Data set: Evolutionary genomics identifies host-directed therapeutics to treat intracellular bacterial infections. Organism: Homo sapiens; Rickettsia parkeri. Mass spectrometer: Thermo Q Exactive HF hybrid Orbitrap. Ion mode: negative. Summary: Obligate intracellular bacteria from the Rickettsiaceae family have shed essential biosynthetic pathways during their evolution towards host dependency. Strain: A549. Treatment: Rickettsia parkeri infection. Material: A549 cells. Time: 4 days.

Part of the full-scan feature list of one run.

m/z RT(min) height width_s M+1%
878.5034 12.15 3.9e5 2 36
1046.8984 12.15 2.3e5 2 -
665.5371 12.15 2.1e5 41 -
1016.8902 12.15 2.1e5 4 82
256.2361 12.16 1.9e6 47 -
651.5215 12.16 5.0e5 44 -
339.3266 12.16 3.3e5 33 -
301.7895 12.16 3.1e5 4 -
1136.9440 12.16 2.3e5 3 81
1072.9132 12.16 2.2e5 2 58
226.0539 12.17 4.5e5 406 -
1262.0097 12.17 4.5e5 3 74
239.2013 12.17 2.2e5 26 -
307.0776 12.17 2.2e5 43 -
1164.8993 12.17 1.9e5 7 73
282.2519 12.18 1.8e6 147 -
1060.8348 12.18 4.9e5 12 -
1013.8205 12.18 4.7e5 12 95
1092.9187 12.18 3.0e5 3 69
1086.9285 12.19 1.0e6 3 67
621.4745 12.19 4.8e5 40 -
1066.9014 12.19 4.5e5 3 68
353.3424 12.19 2.4e5 29 -
1040.8864 12.19 2.3e5 6 72
1295.9505 12.19 2.3e5 11 -
832.6606 12.19 1.9e5 20 -
310.2024 12.19 1.0e6 45 -
1101.8777 12.19 9.2e5 16 -
367.3580 12.19 8.9e5 50 -
236.1051 12.19 8.3e5 54 13
254.2205 12.19 7.3e5 59 -
221.1542 12.19 6.8e5 48 -
420.3229 12.19 5.0e5 54 -
381.3738 12.19 4.8e5 39 -
1112.9434 12.19 4.2e5 4 76
311.2955 12.19 3.9e5 39 28
397.3321 12.19 2.1e5 38 -
299.2590 12.19 2.1e5 51 -
279.2329 12.20 1.4e6 123 -
1060.9137 12.20 1.3e6 3 68
417.3226 12.20 6.9e5 409 -
1034.8977 12.20 4.7e5 3 64
405.2678 12.20 3.1e5 40 -
223.9842 12.21 5.7e5 6 -
242.1759 12.21 3.9e5 48 -
527.4474 12.21 3.8e5 41 -
1139.9645 12.21 2.2e5 3 -
531.4694 12.22 8.0e5 45 -
241.2170 12.22 7.3e5 43 -
292.1919 12.22 7.0e5 41 -
227.2012 12.22 6.7e5 46 -
269.2123 12.22 3.3e5 148 -
295.2277 12.22 2.9e5 56 -
441.2527 12.22 2.8e5 40 -
1068.9165 12.22 2.6e5 6 75
1094.9329 12.22 2.5e5 6 77
239.1286 12.22 2.4e5 40 -
352.2129 12.22 1.1e6 45 -
1205.9508 12.22 4.8e5 9 -
1018.9026 12.22 3.7e5 2 78
373.1980 12.22 2.7e5 31 -
1044.9192 12.22 2.4e5 2 52
235.1210 12.22 2.4e5 34 -
297.2433 12.23 6.5e5 55 -
1207.9504 12.23 3.4e5 11 -
1091.8508 12.23 3.0e5 7 71
1485.2289 12.23 3.0e5 4 62
285.2706 12.23 2.7e5 17 -
1307.9563 12.23 2.7e5 13 -
311.2056 12.23 2.0e5 26 -
1266.9122 12.23 2.0e5 13 -
1102.8802 12.24 8.7e5 15 65
1055.8668 12.24 8.1e5 12 -
269.2486 12.24 7.1e5 43 -
516.4062 12.24 3.4e5 35 39
1140.9758 12.24 3.0e5 3 77
1145.9262 12.24 2.5e5 5 -
1098.8778 12.24 2.2e5 7 -
1294.9475 12.24 2.1e5 6 -
1119.8846 12.24 5.2e5 15 59
1114.9595 12.24 4.3e5 3 79
1088.9437 12.24 3.2e5 3 74
368.3614 12.24 2.6e5 28 -
411.1650 12.24 2.1e5 9 -
1118.8985 12.25 9.3e5 10 -
1206.9533 12.25 5.1e5 9 -
1058.8751 12.25 2.2e5 7 -
1191.9253 12.25 2.0e5 7 -
1208.9254 12.25 1.9e5 3 104
350.1254 12.26 3.9e5 29 -
1308.9601 12.26 2.3e5 10 -
225.9261 12.26 2.1e5 16 -
1249.9319 12.26 2.0e5 7 -
1093.8520 12.26 1.9e5 11 -
1406.1013 12.27 2.2e5 17 -
353.2002 12.27 7.6e5 39 -
397.2263 12.27 4.9e5 37 -
301.7927 12.27 2.9e5 15 -
652.5249 12.27 2.1e5 46 -
321.2103 12.27 2.0e5 29 -
1292.0265 12.27 2.0e5 12 -
1247.9977 12.28 4.7e5 11 88
309.2799 12.28 3.8e5 226 -
533.4220 12.28 3.2e5 12 -
1142.9907 12.28 2.8e5 3 89
460.3303 12.28 2.4e5 30 -
675.3907 12.28 2.0e5 18 -
293.1952 12.28 2.0e5 4 -
1375.2032 12.29 4.6e5 2 126
1256.0487 12.29 4.0e5 12 -
1358.2139 12.29 4.0e5 2 95
681.5673 12.29 3.2e5 40 -
1348.1855 12.29 3.0e5 2 74
1372.2303 12.29 2.5e5 2 113
1169.0065 12.29 1.9e5 2 -
301.7890 12.30 5.4e5 3 -
277.1808 12.30 5.3e5 42 -
1318.0757 12.30 2.6e5 15 -
622.4776 12.30 2.0e5 19 -
1330.0913 12.30 3.6e5 15 -
369.3009 12.30 2.5e5 47 -
1233.9727 12.30 2.5e5 12 -
1328.0874 12.31 5.4e5 17 -
1188.9339 12.31 2.4e5 12 -
1247.9268 12.31 2.4e5 7 93
703.5529 12.31 2.0e5 75 -
1372.1382 12.32 5.5e5 20 -
1258.0539 12.32 2.1e5 13 -
1370.1344 12.32 6.8e5 18 -
1432.1689 12.32 4.1e5 16 -
425.3638 12.32 2.2e5 37 -
1388.1138 12.33 3.9e5 15 -
1443.2694 12.33 3.7e5 2 140
1503.1988 12.33 2.2e5 20 -
1416.2482 12.33 2.0e5 2 -
280.2363 12.34 3.6e5 51 -
1426.2764 12.34 3.3e5 2 128
1317.0786 12.34 3.2e5 17 -
1440.2925 12.34 3.0e5 2 103
341.1955 12.34 2.0e5 33 -
1257.0508 12.35 3.9e5 16 -
1319.0483 12.35 2.7e5 10 -
459.3271 12.35 5.9e5 48 -
382.1305 12.35 3.7e5 27 -
1329.0902 12.36 5.7e5 19 -
1373.1398 12.36 2.9e5 17 -
1316.0759 12.37 3.3e5 17 -
1187.9311 12.37 2.9e5 10 -
1390.1173 12.37 2.8e5 16 -
1320.0459 12.37 3.1e5 9 67
1443.1780 12.37 2.7e5 17 73
341.9658 12.37 1.9e5 38 -
1416.1421 12.38 2.0e5 21 -
1434.1357 12.39 4.0e5 15 -
337.2054 12.39 3.7e5 31 -
1331.0909 12.39 2.3e5 13 -
1371.1376 12.40 8.3e5 21 -
1431.1674 12.40 5.6e5 18 -
353.2158 12.40 3.0e5 37 -
327.1802 12.40 4.0e5 38 -
1391.0930 12.40 3.2e5 7 84
1229.9788 12.40 2.3e5 15 97
1442.1755 12.41 2.3e5 15 -
553.2667 12.41 2.2e5 13 -
1545.2444 12.41 2.0e5 12 -
1430.1645 12.42 5.7e5 18 -
1389.1174 12.42 3.6e5 14 -
279.1635 12.43 3.0e5 33 -
1433.1429 12.45 4.2e5 15 -
598.5172 12.45 2.8e5 20 39
327.1905 12.45 2.0e5 30 -
465.3045 12.45 2.0e5 43 -
323.1865 12.45 2.8e5 37 -
1408.1118 12.45 2.1e5 15 -
340.2028 12.46 8.9e5 31 14
355.1870 12.46 2.6e5 25 -
291.1999 12.47 2.4e5 27 -
1435.1365 12.47 3.0e5 13 -
1407.1098 12.47 2.1e5 12 -
271.2279 12.47 2.1e5 43 -
312.1720 12.48 1.6e6 36 -
396.1459 12.48 8.6e5 29 -
293.1430 12.48 2.6e5 28 -
626.5485 12.49 2.0e5 20 -
290.9688 12.50 4.8e5 30 -
417.2107 12.50 2.0e5 29 -
313.1645 12.52 3.6e5 31 -
269.1313 12.52 2.9e5 36 -
381.2315 12.52 2.5e5 36 -
309.1739 12.52 1.1e6 40 21
410.1618 12.52 8.6e5 24 -
356.1715 12.52 4.2e5 29 -
424.1776 12.54 5.0e5 26 -
231.9431 12.54 2.2e5 15 -
301.7895 12.55 2.2e5 5 -
326.1876 12.56 1.6e6 36 -
305.2155 12.56 2.1e5 35 -
497.1675 12.59 5.2e5 25 -
257.9472 12.59 2.3e5 19 -
419.3198 12.64 1.6e6 56 -
288.0306 12.64 1.3e6 33 14
263.9498 12.64 2.4e5 23 -
481.3313 12.64 2.4e5 24 -
498.0603 12.67 3.1e5 7 -
471.0414 12.68 2.2e5 6 -
243.9529 12.69 5.8e5 9 -
258.9007 12.69 3.2e5 6 26
340.9402 12.69 1.9e5 5 32
595.0482 12.70 2.1e5 4 46
404.1049 12.71 2.7e5 3 -
421.2996 12.72 2.9e5 3 -
555.2209 12.72 2.9e5 14 -
377.0859 12.72 2.6e5 3 -
243.9679 12.72 2.6e5 5 -
341.1090 12.73 4.4e5 4 11
257.9838 12.73 3.3e5 4 -
388.1622 12.73 2.1e5 3 -
273.9789 12.74 1.5e6 7 12
286.1119 12.74 3.2e5 2 -
455.0142 12.74 1.8e6 2 11
440.9984 12.74 1.7e6 1 12
291.0077 12.74 1.5e6 2 5
387.0266 12.74 1.4e6 1 8
358.1516 12.74 1.3e6 2 22
523.0018 12.74 1.3e6 1 13
244.0647 12.74 1.2e6 2 9
537.0177 12.74 1.2e6 1 17
226.0903 12.74 9.7e5 2 9
305.0233 12.74 8.7e5 1 -
298.1302 12.74 8.6e5 2 13
276.9919 12.74 8.2e5 1 -
605.0058 12.74 8.1e5 1 14
469.0297 12.74 7.2e5 2 -
508.9860 12.74 7.2e5 1 10
426.9826 12.74 6.9e5 1 -
344.1357 12.74 6.0e5 2 20
344.9794 12.74 5.9e5 1 -
619.0210 12.74 5.7e5 1 17
590.9900 12.74 5.6e5 1 15
316.1044 12.74 5.3e5 2 13
538.9762 12.74 4.8e5 1 -
256.0832 12.74 4.7e5 2 -
388.9849 12.74 4.3e5 2 -
687.0088 12.74 4.3e5 1 -
456.9726 12.74 4.2e5 1 -
470.9881 12.74 3.8e5 1 -
552.9918 12.74 3.8e5 1 -
551.0334 12.74 3.6e5 1 -
620.9781 12.74 3.5e5 1 -
672.9942 12.74 3.4e5 1 -
374.9692 12.74 3.2e5 1 -
230.0489 12.74 3.2e5 2 -
524.9603 12.74 3.2e5 1 -
701.0246 12.74 2.9e5 1 -
494.9703 12.74 2.8e5 1 -
351.0841 12.74 2.8e5 2 26
223.0196 12.74 2.5e5 1 -
634.9926 12.74 2.4e5 1 -
576.9742 12.74 2.3e5 1 -
403.0005 12.74 2.3e5 1 -
262.0211 12.74 2.2e5 3 -
262.9762 12.74 2.2e5 1 -
606.9633 12.74 2.2e5 1 -
221.0040 12.74 2.1e5 2 -
302.0888 12.74 2.1e5 2 -
442.9563 12.74 2.0e5 1 -
282.9484 12.75 2.3e5 6 -
